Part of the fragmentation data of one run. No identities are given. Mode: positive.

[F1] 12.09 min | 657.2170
[117.0945, 541]
[133.0894, 566]
[175.1381, 629]
[226.9551, 664]
[380.2528, 659]
[388.2422, 648]
[409.2689, 999]
[410.2582, 706]
[424.2729, 550]
[438.2932, 796]
[447.2899, 596]
[453.2944, 533]
[467.3054, 606]
[496.3315, 888]
[496.8331, 664]
[518.3419, 698]
[525.8589, 656]
[540.3564, 566]
[563.3759, 629]
[576.3797, 558]
[599.3948, 581]
[653.4072, 545]

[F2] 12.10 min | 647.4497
[409.2653, 358]
[410.2643, 283]
[431.2798, 250]
[433.2779, 268]
[447.2911, 272]
[453.2951, 259]
[460.3066, 303]
[467.3123, 536]
[467.8130, 297]
[468.2999, 340]
[482.3140, 270]
[489.3235, 303]
[496.8350, 273]
[511.3384, 270]
[525.3557, 482]
[540.3620, 260]
[584.3851, 259]
[644.9312, 442]
[645.1873, 999]
[645.4349, 840]
[645.6882, 382]
[645.9335, 320]

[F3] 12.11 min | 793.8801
[117.0962, 35]
[175.1374, 46]
[380.2499, 36]
[409.2694, 58]
[424.2730, 42]
[438.2899, 41]
[447.2952, 36]
[453.2975, 42]
[467.3095, 58]
[482.3160, 67]
[496.3323, 48]
[511.3367, 45]
[540.3555, 34]
[540.8589, 48]
[569.3780, 45]
[737.5006, 37]
[744.8462, 98]
[745.1795, 118]
[745.5187, 69]
[745.8474, 39]
[767.5082, 35]
[793.8788, 999]

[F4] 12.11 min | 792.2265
[117.0953, 649]
[175.1373, 453]
[233.1789, 400]
[389.2508, 377]
[395.2548, 379]
[424.2759, 493]
[438.2882, 622]
[447.2946, 557]
[453.2982, 627]
[482.3130, 460]
[496.3315, 539]
[511.3375, 443]
[525.3516, 411]
[540.3540, 491]
[540.8590, 394]
[554.3759, 436]
[679.4565, 397]
[709.4716, 394]
[744.8465, 823]
[745.1797, 999]
[745.5151, 503]
[767.5131, 414]

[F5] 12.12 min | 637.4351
[117.0952, 90]
[158.9677, 133]
[226.9557, 253]
[380.2450, 77]
[389.2503, 60]
[409.2698, 73]
[424.2736, 76]
[438.2898, 108]
[447.2974, 67]
[467.3142, 93]
[467.8184, 78]
[496.3404, 126]
[525.3528, 127]
[525.8564, 63]
[554.3782, 114]
[583.3972, 61]
[633.9302, 254]
[634.1786, 444]
[634.4307, 422]
[634.6771, 231]
[634.9277, 83]
[637.4333, 999]

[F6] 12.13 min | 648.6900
[117.0955, 42]
[380.2500, 33]
[389.2516, 36]
[438.2922, 41]
[438.7944, 34]
[453.2967, 41]
[460.2991, 33]
[467.3102, 53]
[475.3094, 34]
[489.3286, 48]
[496.3296, 59]
[518.3438, 36]
[519.3332, 42]
[525.8452, 32]
[526.3461, 40]
[547.3673, 33]
[554.3755, 61]
[569.3774, 33]
[621.4196, 33]
[645.1860, 60]
[645.4442, 33]
[648.6877, 999]

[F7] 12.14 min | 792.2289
[117.0959, 999]
[157.1277, 396]
[175.1381, 621]
[233.1779, 406]
[409.2682, 412]
[419.2673, 406]
[424.2739, 599]
[438.2914, 545]
[447.2963, 423]
[453.2955, 611]
[467.3104, 427]
[482.3177, 678]
[496.3318, 618]
[511.3389, 617]
[540.8602, 388]
[598.3962, 400]
[679.4634, 484]
[737.5029, 476]
[744.8481, 555]
[745.1872, 870]
[745.5135, 411]
[767.5189, 420]

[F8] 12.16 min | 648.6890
[117.0969, 46]
[402.2600, 35]
[409.2694, 58]
[424.2735, 35]
[431.2806, 43]
[438.2874, 42]
[447.2923, 46]
[475.3102, 37]
[489.3210, 44]
[496.3330, 45]
[496.8333, 43]
[504.3324, 37]
[525.3528, 40]
[547.3589, 33]
[554.3751, 37]
[555.3674, 33]
[563.3774, 44]
[576.3898, 41]
[583.3925, 34]
[606.4011, 32]
[646.4316, 35]
[648.6888, 999]

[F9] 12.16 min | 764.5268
[117.0959, 85]
[380.2498, 73]
[389.2520, 75]
[409.2686, 100]
[438.2908, 101]
[438.7890, 62]
[447.2923, 72]
[467.3109, 110]
[467.8122, 78]
[496.3311, 97]
[505.3343, 65]
[525.3532, 93]
[554.3749, 64]
[563.3742, 67]
[679.4653, 62]
[737.5034, 80]
[744.8479, 352]
[745.1808, 388]
[745.5146, 272]
[745.8495, 102]
[760.8572, 102]
[764.5278, 999]

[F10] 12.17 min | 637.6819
[117.0947, 48]
[157.1253, 47]
[226.9563, 101]
[351.2311, 49]
[409.2682, 63]
[431.2774, 45]
[438.2844, 58]
[446.2896, 58]
[467.3085, 99]
[467.8102, 62]
[482.3186, 51]
[496.3307, 54]
[496.8305, 62]
[505.3332, 44]
[525.3541, 89]
[525.8504, 44]
[583.3925, 57]
[634.1736, 181]
[634.4263, 145]
[634.6769, 91]
[634.9225, 52]
[637.6823, 999]

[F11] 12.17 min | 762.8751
[117.0952, 66]
[175.1374, 74]
[186.1284, 48]
[389.2509, 75]
[409.2679, 72]
[438.2889, 73]
[447.2912, 54]
[467.3098, 90]
[467.8149, 56]
[496.3357, 74]
[505.3332, 68]
[525.3547, 67]
[679.4604, 52]
[737.5023, 78]
[744.8457, 227]
[745.1802, 254]
[745.5114, 150]
[759.5217, 730]
[759.8569, 999]
[760.1910, 739]
[760.5240, 381]
[760.8568, 181]

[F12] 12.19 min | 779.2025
[99.0847, 35]
[117.0945, 52]
[175.1371, 53]
[402.2622, 42]
[409.2679, 45]
[438.2913, 53]
[447.2951, 38]
[460.3026, 47]
[467.3093, 58]
[467.8118, 36]
[489.3250, 68]
[496.3320, 46]
[518.3463, 42]
[525.3490, 46]
[525.8560, 40]
[547.3671, 47]
[554.3735, 40]
[583.3930, 39]
[759.5289, 51]
[759.8588, 72]
[777.0221, 43]
[779.2045, 999]

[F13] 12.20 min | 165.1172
[83.0651, 138]
[106.0712, 51]
[107.0649, 999]
[124.0919, 744]
[148.0935, 85]
[163.0977, 76]

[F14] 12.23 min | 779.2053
[99.0855, 39]
[117.0945, 73]
[157.1266, 40]
[175.1353, 52]
[402.2620, 45]
[409.2703, 37]
[438.2873, 76]
[460.2992, 51]
[467.3192, 37]
[489.3258, 42]
[496.3323, 51]
[518.3594, 44]
[518.8497, 41]
[607.3994, 49]
[737.4985, 38]
[759.5214, 95]
[759.8621, 97]
[760.1899, 64]
[776.5172, 54]
[776.7640, 56]
[777.0293, 39]
[779.2071, 999]

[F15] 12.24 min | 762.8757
[115.0795, 83]
[117.0959, 95]
[389.2534, 65]
[409.2729, 110]
[447.2931, 96]
[467.8118, 83]
[505.3357, 110]
[525.3495, 61]
[554.3760, 61]
[563.3754, 73]
[621.4254, 69]
[679.4635, 66]
[737.5066, 62]
[744.8496, 336]
[745.1811, 393]
[745.5158, 147]
[745.8507, 65]
[759.5254, 660]
[759.8587, 999]
[760.1928, 619]
[760.5250, 386]
[760.8595, 120]

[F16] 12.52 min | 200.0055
[84.9680, 42]
[107.0000, 55]
[138.9698, 45]
[140.9672, 200]
[150.9637, 64]
[156.9830, 101]
[158.9790, 355]
[174.9941, 226]
[176.9892, 999]
[186.9469, 48]
[194.9994, 335]

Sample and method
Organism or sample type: Mus musculus
MS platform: impact
Sample: method: LC-MS C18 positive ESI, maXis Impact; extract: 50% methanol; infection phase: post; health: healthy; latitude and longitude as deposited: 32.84 N, 117.26 W; treatment: uninfected control; time: day 28 post-infection; material: feces
